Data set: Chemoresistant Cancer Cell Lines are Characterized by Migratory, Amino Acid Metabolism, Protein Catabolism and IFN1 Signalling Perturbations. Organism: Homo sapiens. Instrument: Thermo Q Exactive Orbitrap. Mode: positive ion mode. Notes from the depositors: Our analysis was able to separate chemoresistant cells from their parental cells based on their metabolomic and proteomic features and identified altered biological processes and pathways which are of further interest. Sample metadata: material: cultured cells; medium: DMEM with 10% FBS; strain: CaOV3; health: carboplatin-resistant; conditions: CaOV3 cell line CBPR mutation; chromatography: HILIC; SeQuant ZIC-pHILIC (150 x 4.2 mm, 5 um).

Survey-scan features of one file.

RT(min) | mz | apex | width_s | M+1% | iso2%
3.88 | 251.185 | 4.0e6 | 9 | - | -
3.88 | 686.232 | 3.7e6 | 6 | 32 | -
3.88 | 85.026 | 2.4e6 | 42 | - | -
3.88 | 743.579 | 1.1e6 | 9 | - | -
3.88 | 813.686 | 9.8e5 | 5 | - | -
3.88 | 92.058 | 8.9e5 | 64 | - | -
3.89 | 289.254 | 2.2e6 | 37 | - | -
3.89 | 748.609 | 1.1e6 | 10 | - | -
3.89 | 373.061 | 1.1e6 | 9 | - | -
3.89 | 87.511 | 1.1e6 | 14 | - | -
3.89 | 227.165 | 1.1e6 | 14 | - | -
3.89 | 1054.874 | 1.0e6 | 34 | - | -
3.89 | 360.319 | 1.0e6 | 13 | - | -
3.91 | 91.055 | 3.6e6 | 12 | - | -
3.91 | 494.325 | 3.3e6 | 24 | 31 | -
3.91 | 211.097 | 3.1e6 | 9 | - | -
3.91 | 497.344 | 3.0e6 | 30 | - | -
3.91 | 149.060 | 2.5e6 | 9 | - | -
3.91 | 163.133 | 1.5e6 | 9 | - | -
3.91 | 408.325 | 1.1e6 | 9 | - | -
3.91 | 338.363 | 8.7e5 | 5 | - | -
3.92 | 177.074 | 2.2e6 | 12 | - | -
3.92 | 121.966 | 1.9e6 | 13 | - | -
3.92 | 438.298 | 1.6e6 | 33 | - | -
3.92 | 398.354 | 1.0e6 | 8 | - | -
3.92 | 334.310 | 9.4e5 | 12 | - | -
3.94 | 288.290 | 2.3e6 | 38 | - | -
3.94 | 290.269 | 2.1e6 | 15 | - | -
3.94 | 144.994 | 1.6e6 | 10 | - | -
3.95 | 682.573 | 1.2e6 | 10 | - | -
3.97 | 720.574 | 1.3e6 | 13 | - | -
3.97 | 1082.901 | 9.6e5 | 11 | - | -
3.98 | 468.308 | 1.3e6 | 30 | - | -
3.98 | 216.196 | 1.1e6 | 13 | - | -
4.00 | 502.393 | 1.4e6 | 11 | - | -
4.01 | 523.415 | 3.7e6 | 12 | - | -
4.01 | 450.323 | 1.1e6 | 16 | - | -
4.03 | 530.423 | 5.5e6 | 27 | 41 | -
4.03 | 371.298 | 2.7e6 | 16 | - | -
4.03 | 541.428 | 2.0e6 | 31 | - | -
